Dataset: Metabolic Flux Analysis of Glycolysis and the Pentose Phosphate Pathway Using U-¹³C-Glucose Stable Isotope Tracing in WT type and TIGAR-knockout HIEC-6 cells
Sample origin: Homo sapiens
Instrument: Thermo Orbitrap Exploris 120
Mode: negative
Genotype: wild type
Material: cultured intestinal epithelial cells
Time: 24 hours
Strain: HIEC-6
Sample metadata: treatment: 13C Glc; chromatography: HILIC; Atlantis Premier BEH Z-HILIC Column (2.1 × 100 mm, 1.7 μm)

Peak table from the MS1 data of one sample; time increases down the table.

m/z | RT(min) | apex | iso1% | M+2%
218.9052 | 6.12 | 2.4e5 | - | -
135.8948 | 6.13 | 9.4e5 | - | -
99.9257 | 6.13 | 6.1e5 | - | -
176.9170 | 6.13 | 5.3e5 | - | -
377.9936 | 6.13 | 3.6e5 | - | -
178.8442 | 6.13 | 3.3e5 | - | -
79.9573 | 6.13 | 3.2e5 | - | -
195.9269 | 6.13 | 3.2e5 | - | -
198.8896 | 6.13 | 3.1e5 | - | -
251.8450 | 6.13 | 2.3e5 | - | -
516.1067 | 6.13 | 1.6e6 | 18 | 28
177.8882 | 6.13 | 1.1e6 | - | -
614.0742 | 6.13 | 5.5e5 | 29 | 28
349.8124 | 6.13 | 5.4e5 | - | -
348.8146 | 6.13 | 4.3e5 | - | -
469.7617 | 6.13 | 2.8e5 | - | -
350.8101 | 6.13 | 2.7e5 | - | -
491.7435 | 6.13 | 2.6e5 | 40 | -
734.0235 | 6.13 | 2.6e5 | - | -
276.8422 | 6.14 | 1.6e6 | 14 | 8
336.8589 | 6.14 | 7.4e5 | - | -
456.8081 | 6.14 | 5.1e5 | - | -
180.8421 | 6.14 | 3.9e5 | - | -
236.8837 | 6.14 | 3.1e5 | - | -
371.7944 | 6.14 | 2.9e5 | - | -
370.7965 | 6.14 | 2.0e5 | - | -
202.0788 | 6.14 | 1.3e6 | 17 | -
174.9374 | 6.14 | 9.9e5 | - | -
198.8838 | 6.14 | 6.9e5 | 7 | -
97.9595 | 6.14 | 6.5e5 | - | -
213.8988 | 6.14 | 4.1e5 | - | -
168.9111 | 6.14 | 2.2e5 | - | -
198.8811 | 6.15 | 9.3e5 | - | -
203.0866 | 6.15 | 8.2e5 | - | -
112.0517 | 6.15 | 2.0e5 | - | -
132.9002 | 6.15 | 4.9e5 | - | -
118.9269 | 6.15 | 4.1e5 | - | -
234.8198 | 6.15 | 2.8e5 | - | -
120.0316 | 6.15 | 2.3e5 | - | -
316.7790 | 6.15 | 1.8e6 | 35 | 10
